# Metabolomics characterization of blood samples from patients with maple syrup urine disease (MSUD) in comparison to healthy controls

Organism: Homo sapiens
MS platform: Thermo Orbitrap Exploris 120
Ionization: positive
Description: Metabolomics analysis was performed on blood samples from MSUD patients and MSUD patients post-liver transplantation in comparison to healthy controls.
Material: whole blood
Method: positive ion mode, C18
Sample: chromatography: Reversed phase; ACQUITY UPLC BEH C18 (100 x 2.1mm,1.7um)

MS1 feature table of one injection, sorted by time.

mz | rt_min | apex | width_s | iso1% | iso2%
611.184 | 7.20 | 1.3e6 | 16 | - | -
474.353 | 7.20 | 1.2e6 | 6 | - | -
707.540 | 7.20 | 8.8e5 | 4 | - | -
497.235 | 7.20 | 8.6e5 | 15 | - | -
85.085 | 7.21 | 1.2e7 | 3 | - | -
643.504 | 7.21 | 2.0e6 | 10 | 65 | -
323.294 | 7.21 | 1.8e6 | 6 | - | -
536.164 | 7.21 | 1.7e6 | 20 | - | -
268.873 | 7.21 | 8.4e5 | 3 | - | -
627.531 | 7.22 | 2.1e6 | 7 | - | -
238.841 | 7.22 | 1.0e6 | 16 | - | -
223.130 | 7.22 | 8.9e5 | 15 | - | -
82.945 | 7.23 | 5.8e6 | 29 | - | -
438.237 | 7.23 | 9.3e5 | 11 | - | -
242.225 | 7.23 | 8.7e5 | 6 | - | -
355.775 | 7.23 | 8.3e5 | 5 | - | -
131.162 | 7.23 | 3.5e6 | 53 | - | -
142.159 | 7.23 | 2.7e6 | 50 | - | -
84.096 | 7.23 | 1.4e6 | 4 | - | -
364.227 | 7.23 | 8.6e5 | 3 | - | -
418.248 | 7.23 | 7.9e5 | 7 | - | -
475.286 | 7.24 | 1.7e6 | 26 | - | -
122.096 | 7.24 | 8.1e5 | 8 | - | -
102.125 | 7.25 | 3.0e6 | 2 | - | -
361.193 | 7.25 | 1.1e6 | 8 | - | -
628.534 | 7.25 | 9.9e5 | 7 | - | -
537.165 | 7.25 | 9.2e5 | 9 | - | -
160.086 | 7.25 | 8.9e5 | 17 | - | -
225.196 | 7.25 | 8.0e5 | 7 | - | -
449.323 | 7.26 | 1.3e6 | 11 | - | -
748.527 | 7.26 | 1.1e6 | 3 | - | -
86.097 | 7.26 | 1.0e6 | 30 | - | -
80.948 | 7.27 | 1.3e7 | 3 | - | -
304.180 | 7.27 | 9.4e6 | 45 | - | -
102.124 | 7.27 | 2.7e6 | 13 | - | -
107.967 | 7.27 | 8.7e6 | 6 | - | -
102.147 | 7.27 | 2.9e6 | 6 | - | -
355.069 | 7.27 | 1.6e6 | 8 | - | -
102.110 | 7.27 | 1.2e6 | 4 | - | -
88.128 | 7.27 | 9.2e5 | 40 | - | -
